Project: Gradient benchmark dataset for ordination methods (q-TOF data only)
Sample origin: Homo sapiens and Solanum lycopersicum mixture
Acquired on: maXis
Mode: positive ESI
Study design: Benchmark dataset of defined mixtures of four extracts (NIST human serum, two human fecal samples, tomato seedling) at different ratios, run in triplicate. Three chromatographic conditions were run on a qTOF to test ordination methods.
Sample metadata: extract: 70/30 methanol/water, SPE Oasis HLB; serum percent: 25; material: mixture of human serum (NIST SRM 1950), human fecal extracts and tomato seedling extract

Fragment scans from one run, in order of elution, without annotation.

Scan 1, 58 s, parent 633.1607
S >30%	331.1026; 622.0291
M 10-30%	377.0248; 325.0315; 303.0540; 324.0248; 395.0233; 623.0343; 326.0324
W <10%	521.0624; 540.0184; 129.0496; 487.0750; 332.1015; 341.0043; 161.0163; 219.0211; 503.0506

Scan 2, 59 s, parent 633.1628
S >30%	331.0988; 303.0468
M 10-30%	622.0291; 325.0286; 395.0265; 377.0157; 219.0189; 324.0194; 487.0816; 237.0261
W <10%	631.0961; 332.0995; 334.0679; 304.0486; 503.0488; 396.0236; 201.0080; 185.0355

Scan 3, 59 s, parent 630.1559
S >30%	303.0490; 331.0969; 395.0266
M 10-30%	304.0508; 503.0523; 325.0308; 219.0161; 419.0290; 377.0189; 487.0884; 324.0208; 203.0237; 485.0316
W <10%	201.0064; 237.0246; 332.1076; 177.0021; 504.0558

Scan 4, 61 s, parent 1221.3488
S >30%	303.0486
M 10-30%	304.0479; 465.1031
W <10%	305.0554

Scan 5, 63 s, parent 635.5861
S >30%	633.1442; 331.0974; 622.0293
M 10-30%	324.0232; 303.0496; 395.0238; 325.0300; 377.0172; 332.1060; 623.0201
W <10%	171.0015; 355.1803; 182.9962; 201.0056; 396.0190; 445.0411; 503.0432; 304.0553

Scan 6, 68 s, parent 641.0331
S >30%	602.0210
M 10-30%	639.3428; 603.0252; 293.1847; 222.1091; 582.0140
W <10%	619.9734; 637.9729; 518.0155; 583.0187; 204.9706; 622.0298; 540.0052; 291.1694; 219.1502; 455.9843; 123.0457; 538.0080

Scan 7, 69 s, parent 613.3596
S >30%	303.0534
M 10-30%	304.0522; 335.1707
W <10%	255.0601; 97.0307; 302.9971; 316.9185

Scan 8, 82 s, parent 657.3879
S >30%	602.0261; 155.1175; 622.0310

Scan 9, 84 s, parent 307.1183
S >30%	261.1034
M 10-30%	262.1053
W <10%	146.0588; 170.0826; 206.0917; 166.0499; 263.1056

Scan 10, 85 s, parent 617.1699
S >30%	331.0991; 540.0073; 309.0321; 287.0590; 477.9849; 558.0137; 475.9832
M 10-30%	455.9921; 471.0844; 415.9658; 335.1711; 353.9519; 269.9256; 308.0294; 337.1979; 413.9845; 415.9282; 332.1072

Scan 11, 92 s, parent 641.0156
S >30%	602.0269
M 10-30%	603.0254; 582.0122; 518.0111
W <10%	562.0040; 371.9661; 604.0192; 601.9473; 453.9837; 455.9893; 538.0312; 540.0102; 360.0514; 254.9309; 520.0164; 339.2168; 226.9805; 228.9633

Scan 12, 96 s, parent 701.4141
S >30%	644.0118; 622.0474; 623.0368
M 10-30%	151.0327; 89.9388; 540.0109; 208.9520; 643.9417; 665.2958

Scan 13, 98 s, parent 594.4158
S >30%	576.3892; 577.3931
M 10-30%	578.3943
W <10%	574.3705; 253.1936; 255.2133; 112.0737; 161.1340; 575.3793; 124.1124; 271.2115

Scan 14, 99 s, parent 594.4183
S >30%	576.3901; 577.3922
M 10-30%	112.0743
W <10%	578.3964; 574.3839; 253.1944; 255.2101; 124.1101; 161.1338; 575.3735

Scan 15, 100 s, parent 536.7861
S >30%	527.7647; 112.0743; 414.3368
M 10-30%	528.2673; 528.7640; 145.0495
W <10%	479.1411; 124.1109; 95.0867; 113.0810; 97.0243; 127.0351; 147.0466; 84.0769; 415.3372; 161.1345; 527.6954; 529.2661

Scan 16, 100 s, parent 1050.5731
S >30%	1032.5371; 1033.5441
M 10-30%	1034.5442
W <10%	1030.5295; 644.0165; 622.0315; 430.3297; 253.2000; 1035.5619; 576.3802

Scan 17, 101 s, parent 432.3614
S >30%	414.3373
M 10-30%	415.3389; 112.0743
W <10%	273.2199; 161.1302; 273.0767; 145.1005; 84.0794; 124.1091; 255.2049; 416.3439

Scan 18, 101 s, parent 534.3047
S >30%	527.7637; 414.3344; 112.0735; 528.2687
M 10-30%	415.3444; 528.7626; 127.0387
W <10%	97.0254; 140.1051; 113.0744; 131.0850; 94.0751; 163.1111; 145.0472; 255.2085; 456.1364; 276.1754; 479.1477

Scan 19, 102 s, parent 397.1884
S >30%	190.0854; 351.1703
M 10-30%	118.0653; 352.1706; 115.9594; 164.0709
W <10%	144.0793; 146.0947; 191.0878; 151.9817; 221.1101; 337.2040; 117.0688; 339.2194; 162.0907; 235.1071; 269.9354; 131.0683

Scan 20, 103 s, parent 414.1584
S >30%	221.1075; 247.1235
M 10-30%	222.1102; 269.0764; 366.1826
W <10%	172.0942; 195.0978; 295.0733; 112.0727; 349.2196; 103.0422; 143.0894; 106.0773

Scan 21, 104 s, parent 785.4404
S >30%	331.0902; 147.0417
M 10-30%	463.1327; 174.0803; 622.0338; 460.0998

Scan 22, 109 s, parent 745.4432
S >30%	705.9799; 602.0237; 355.1962
M 10-30%	622.0334; 420.1571; 312.1365

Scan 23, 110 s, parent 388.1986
S >30%	191.0701
M 10-30%	133.0641; 192.0755; 353.1454
W <10%	216.0632; 112.0820; 238.1179; 371.1655; 182.0613; 107.0487; 354.1436; 151.0376; 105.0727; 163.0743; 233.0928; 138.0627; 195.8638; 119.0725

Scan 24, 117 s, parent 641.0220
S >30%	602.0234
M 10-30%	540.0110; 603.0273; 562.0095; 582.0153; 455.9927
W <10%	518.0032; 498.0056; 542.0038; 620.9753; 619.9672; 617.9663; 411.0099; 112.0462

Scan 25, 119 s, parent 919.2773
S >30%	303.0512; 177.0540
M 10-30%	167.0329; 291.0904; 304.0556
W <10%	245.0822; 622.0389; 273.0825; 217.0828

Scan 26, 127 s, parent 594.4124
S >30%	576.3847; 162.1260
M 10-30%	140.1074; 577.3987; 173.1351; 559.3909; 558.3733; 576.3170; 98.0988; 578.3950
W <10%	114.0919; 365.1379; 575.2484

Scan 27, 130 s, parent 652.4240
S >30%	592.3821; 255.2121; 545.3470
M 10-30%	593.3864; 574.3745; 634.3975; 435.2724; 546.3536; 594.3914; 165.0916
W <10%	161.1327; 436.2762; 575.3652; 135.0821; 256.2171; 622.0386; 179.1129; 161.0907

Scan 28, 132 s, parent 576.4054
S >30%	253.1965; 558.3852; 339.2196; 574.3770; 559.3610; 157.1027; 337.2065; 107.0815; 254.1922
M 10-30%	150.0945; 109.0978; 339.0518; 129.0584; 305.1526

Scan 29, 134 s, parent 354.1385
S >30%	210.0371; 253.0807; 221.1082
M 10-30%	279.0952; 211.0389
W <10%	247.1221; 254.0872; 222.1076; 212.0495; 209.0308; 212.0326; 196.0949; 280.0938

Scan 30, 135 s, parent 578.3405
S >30%	255.2126; 560.3930; 576.3891
M 10-30%	256.2171; 161.1322; 435.2791; 114.0901; 147.1169; 126.1269; 273.2217
W <10%	331.2385; 561.3702; 435.2309; 187.1501; 337.2160; 305.1630; 416.3611; 157.0995

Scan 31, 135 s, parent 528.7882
S >30%	416.3499; 161.1310; 457.2042; 255.2116; 519.7651
M 10-30%	147.1150; 520.2711; 127.0378; 145.0502; 479.1408; 114.0902; 133.1001; 457.7110; 115.0416; 149.1232; 417.3555; 119.0851; 125.0944

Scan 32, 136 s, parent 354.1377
S >30%	210.0378; 253.0791; 221.1063
M 10-30%	279.0966; 211.0394; 254.0813; 196.0973
W <10%	280.0985; 247.1204; 222.1140; 209.0255; 183.0294; 212.0291; 255.0846

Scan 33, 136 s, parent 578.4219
S >30%	255.2102; 560.3939; 161.1334
M 10-30%	435.2765; 576.3898; 273.2215; 147.1158; 561.3980; 256.2139; 126.1285; 114.0903
W <10%	162.1359; 133.1024; 255.1761; 349.1849; 145.0463; 436.2747; 159.1163

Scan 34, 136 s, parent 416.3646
S >30%	236.1060; 294.1121; 255.2111; 273.2234; 107.0477; 161.1321; 398.3374; 252.1031
M 10-30%	414.3405; 162.1401; 188.0654; 400.1555; 399.3437; 295.1167; 147.1135; 340.1317; 306.1206; 107.0844

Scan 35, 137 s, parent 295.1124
S >30%	210.0364
M 10-30%	253.0778; 221.1092; 209.0323; 211.0382
W <10%	247.1201; 254.0736; 130.0883; 227.0647; 247.0764; 97.0226; 115.0391; 123.9472; 99.0442; 165.0018; 171.1192; 140.1113

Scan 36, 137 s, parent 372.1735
S >30%	176.0804; 148.0495
M 10-30%	148.0869
W <10%	370.1824; 149.0528; 352.1723; 177.0805; 217.0827; 210.0864; 311.9425; 247.9332; 313.9424; 149.0865

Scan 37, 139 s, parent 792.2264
S >30%	263.1389; 110.0699
M 10-30%	310.1417; 264.1404; 464.2142; 729.9383; 367.1644; 155.0853; 311.1363
W <10%	350.1487; 492.2194; 283.1391; 655.2828; 312.1429; 213.0861; 372.1680; 301.1313; 465.2086

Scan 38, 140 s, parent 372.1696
S >30%	176.0810; 148.0500
M 10-30%	148.0872
W <10%	177.0884; 247.9341; 149.0546

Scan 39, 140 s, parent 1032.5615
S >30%	414.3411; 396.3301; 1029.5117; 622.0259; 256.2118; 163.0561; 127.0407; 576.3969; 901.7703
M 10-30%	295.1015; 1028.5046

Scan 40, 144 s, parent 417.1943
S >30%	188.0702; 107.0480; 294.1128
M 10-30%	130.0636; 146.0606; 234.0918; 189.0718
W <10%	295.1185; 248.1091; 144.0794; 200.0713; 205.0961; 235.0986; 236.1062

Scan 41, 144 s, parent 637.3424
S >30%	344.1746; 343.1646
M 10-30%	345.1766; 469.2596; 512.2332
W <10%	602.0198; 470.2648; 513.2397; 271.1407; 346.1848

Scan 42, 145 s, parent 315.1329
S >30%	133.0637; 145.0642; 123.0430; 107.0471; 149.0593; 105.0685
M 10-30%	161.0565; 121.0657; 155.0604; 175.0729; 134.0671; 215.0818; 162.0625; 233.0984; 189.0533
W <10%	103.0536; 146.0661; 160.0710

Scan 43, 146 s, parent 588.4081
S >30%	570.3791; 571.3863; 306.1100; 255.2107; 136.1133
M 10-30%	558.0141; 307.1137; 134.0948; 161.1329; 159.1174; 586.0376; 572.4030
W <10%	572.3620; 137.1148; 145.0416; 273.2154; 574.3806; 435.2802

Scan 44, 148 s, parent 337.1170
S >30%	257.1296; 285.1212; 229.1340
M 10-30%	228.0921; 258.1295; 243.1149; 229.0912; 286.1234
W <10%	230.1358; 240.1040; 244.1160; 215.0818; 212.0973; 242.1078; 197.0779; 279.1002; 259.1446; 145.0455

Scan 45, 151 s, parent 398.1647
S >30%	253.0807; 221.1079
M 10-30%	279.0956; 210.0350; 254.0822
W <10%	222.1121; 247.1238; 133.9673; 115.9614; 280.0981; 339.2178; 172.0978; 254.9270; 151.9830; 219.0936; 255.0757

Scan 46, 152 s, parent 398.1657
S >30%	253.0793; 221.1078; 279.0943
M 10-30%	210.0358; 247.1227; 254.0803; 280.0992
W <10%	172.0981; 255.0779; 115.9592; 222.1112; 133.9701; 211.0375; 281.0892; 248.1294; 313.9340; 151.9796

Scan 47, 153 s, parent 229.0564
S >30%	157.0639; 128.0612
M 10-30%	185.0603; 129.0677; 131.0479; 139.0535; 158.0652; 184.0504
W <10%	155.0588; 186.0604; 168.0594; 173.0594; 145.0647; 195.0543; 115.0532; 156.0567; 127.0527; 183.0442

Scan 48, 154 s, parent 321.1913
S >30%	150.0906; 136.0760; 108.0791; 178.0854; 168.1005; 196.0981
M 10-30%	109.0822; 126.0888; 134.0950
W <10%	233.1606; 151.0907; 285.1609; 136.0343; 198.1024; 197.1053; 112.0710; 169.1059; 93.0647

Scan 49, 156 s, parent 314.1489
S >30%	177.0549; 145.0276; 121.0643
M 10-30%	117.0339; 149.0592; 178.0582
W <10%	146.0326; 103.0531; 118.0385; 91.0507; 122.0662; 150.0642; 93.0724; 134.0358; 220.0959

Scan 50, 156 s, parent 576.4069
S >30%	253.1941; 558.3761; 157.1033
M 10-30%	254.1993; 559.3862; 271.2000; 433.2574; 133.1005; 171.1131; 126.1231; 121.1008; 147.1149; 434.2657; 255.2052; 413.3196
W <10%	159.1213; 185.1322; 252.1840

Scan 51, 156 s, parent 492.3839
S >30%	474.3579; 475.3597
M 10-30%	128.0703
W <10%	299.2359; 476.3633

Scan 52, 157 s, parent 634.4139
S >30%	574.3737; 253.1951; 575.3757
M 10-30%	271.2055; 545.3475; 149.0953; 433.2592
W <10%	254.1994; 157.1008; 616.3831; 556.3634; 546.3495; 576.3798; 163.1108; 147.1163; 617.3861; 272.2083; 131.0844

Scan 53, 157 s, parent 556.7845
S >30%	526.7564; 527.2590; 253.1961; 149.0945
M 10-30%	412.3204; 456.1972; 527.7612; 157.1002; 163.1097; 131.0844; 159.1172; 271.2039; 472.3503; 479.1385; 140.1078; 147.1150
W <10%	518.7494; 145.0482

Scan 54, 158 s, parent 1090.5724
S >30%	1030.5193; 1031.5258
M 10-30%	253.1932; 1032.5170; 145.0475; 271.2064
W <10%	163.0588; 133.0474; 1072.5217; 412.3250; 383.2961; 325.1099; 394.3053; 634.4048; 295.0995; 259.0764; 1001.4963; 365.2868

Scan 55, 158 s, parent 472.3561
S >30%	271.2047; 345.1797; 412.3224; 253.1968; 346.1854; 470.2674; 383.2913
M 10-30%	413.3269; 166.0852; 149.0961; 272.2062; 394.3069; 254.2006; 211.1460
W <10%	285.1642; 344.1700; 133.0999; 163.1111

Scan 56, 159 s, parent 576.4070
S >30%	253.1952; 558.3790; 559.3809
M 10-30%	157.1011; 271.2063; 254.1989; 147.1164; 114.0907
W <10%	126.1278; 159.1162; 133.1004; 560.3829; 171.1160; 433.2600; 396.3241; 109.1006; 124.1121

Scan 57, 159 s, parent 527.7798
S >30%	518.7581; 519.2592; 456.1985; 414.3361; 253.1958
M 10-30%	157.1002; 519.7601; 456.7000; 461.7439; 479.1391; 415.3405; 145.0496; 147.1169; 446.7383; 127.0386
W <10%	457.2037; 126.1272; 462.2457

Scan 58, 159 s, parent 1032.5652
S >30%	414.3366; 396.3256; 576.3889
M 10-30%	253.1954; 415.3401; 145.0490; 397.3278; 163.0603; 577.3945; 271.2047; 295.1025
W <10%	325.1141; 870.4871; 1014.5247; 133.0487; 900.4931; 127.0376; 259.0818

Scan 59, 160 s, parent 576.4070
S >30%	253.1951; 558.3790; 559.3821; 157.1008
M 10-30%	271.2059; 254.1987; 147.1161; 114.0902; 126.1265; 159.1163
W <10%	560.3857; 133.0996; 171.1161; 124.1109; 109.1002; 396.3267; 121.1002; 145.1007

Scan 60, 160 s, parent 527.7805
S >30%	518.7598; 519.2601; 414.3369; 456.1988; 253.1949
M 10-30%	157.1005; 519.7615; 461.7436; 479.1375; 456.7010; 415.3383; 145.0491; 147.1165; 126.1262; 159.1158; 127.0388; 97.0285; 124.1102

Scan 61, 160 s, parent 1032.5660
S >30%	414.3368; 396.3261; 576.3879; 253.1942
M 10-30%	415.3396; 145.0484; 163.0593; 397.3302; 271.2059; 577.3928
W <10%	127.0372; 295.1003; 1014.5236; 254.1984; 325.1125; 900.4933; 870.4799; 115.0366

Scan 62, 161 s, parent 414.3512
S >30%	253.1949; 396.3245; 271.2065; 157.0996
M 10-30%	175.1100; 133.1001; 147.1160; 159.1158; 254.1994; 397.3285; 121.1001; 161.1317; 272.2064; 109.0997; 398.3446; 126.1276; 273.2207; 145.1004

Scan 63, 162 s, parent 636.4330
S >30%	576.3890; 255.2116; 435.2751
M 10-30%	577.3982; 149.0925; 547.3673; 578.3897; 618.3923; 436.2772; 161.1345; 273.2217
W <10%	166.1237; 256.2161; 619.4202; 574.3743; 180.1363; 274.2306; 253.2001

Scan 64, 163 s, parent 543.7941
S >30%	255.2095; 161.1329; 416.3503; 534.7734; 414.3325; 145.0481; 535.2709; 474.3600; 472.2146; 417.3590; 472.7125; 147.1155
M 10-30%	126.1265; 509.1514; 435.2754; 473.2244; 535.7809; 127.0378

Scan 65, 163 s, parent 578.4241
S >30%	576.3882; 255.2106
M 10-30%	560.3933; 253.1953; 558.3777; 161.1328
W <10%	435.2730; 256.2135; 147.1156; 561.3956; 157.1008; 114.0909; 273.2195; 559.3836; 159.1165; 271.2086; 254.1979; 145.0495

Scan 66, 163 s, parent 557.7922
S >30%	527.7634; 457.2061; 528.2657
M 10-30%	457.7082; 528.7666; 519.2543; 161.1316; 518.7576; 149.0948
W <10%	458.2109; 519.7556; 255.2109; 414.3364; 529.2677; 513.2505; 131.0845; 548.7691; 163.1112

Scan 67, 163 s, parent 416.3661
S >30%	273.2206; 161.1314; 398.3432; 255.2100; 294.1346; 414.3366
M 10-30%	274.2252; 271.2050; 145.1014; 253.1948; 147.1160; 396.3248; 256.2132; 295.1408; 399.3483; 162.1367; 159.1180; 114.0906

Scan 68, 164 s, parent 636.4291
S >30%	576.3893; 255.2110; 577.3925
M 10-30%	435.2745; 547.3625; 149.0956; 618.3994
W <10%	256.2141; 161.1320; 436.2780; 273.2220; 558.3785; 578.3959; 163.1110; 548.3669; 131.0847; 559.3770; 619.4048

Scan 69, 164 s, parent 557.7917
S >30%	527.7638; 457.2065; 528.2653
M 10-30%	457.7085; 528.7670; 161.1329; 149.0958; 519.2559; 458.2095
W <10%	518.7601; 255.2111; 131.0847; 513.2520; 414.3366; 163.1116; 519.7546; 529.2685; 474.3576

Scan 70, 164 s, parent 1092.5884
S >30%	1032.5348; 1033.5387
M 10-30%	1034.5428
W <10%	273.2214; 163.0606; 145.0479; 255.2104; 149.0955; 1074.5450; 295.1033; 414.3375; 1035.5438; 115.0379; 325.1115; 1003.5134; 385.3098

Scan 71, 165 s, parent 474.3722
S >30%	273.2214; 414.3368; 161.1319
M 10-30%	255.2101; 385.3104; 415.3405; 274.2248; 149.0958; 396.3260; 163.1111; 456.3456
W <10%	131.0838; 386.3141; 162.1327; 147.1157; 256.2127; 397.3160; 140.1075

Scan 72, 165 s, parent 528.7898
S >30%	519.7673; 457.2069; 520.2661; 416.3526; 457.7096; 161.1323
M 10-30%	520.7669; 255.2116; 417.3550; 462.7538; 479.1378; 463.2550; 145.0496; 458.2151
W <10%	447.7458; 521.2654; 127.0385; 124.1123

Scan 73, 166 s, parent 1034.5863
S >30%	416.3525; 578.4058
M 10-30%	417.3565; 398.3423; 273.2220; 163.0594; 145.0491; 255.2108; 579.4081; 435.2747; 295.1021

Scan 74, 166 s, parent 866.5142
S >30%	578.4150; 416.3476; 579.4161; 529.2629; 622.0326; 536.7372
M 10-30%	471.2177; 513.0693; 271.0006
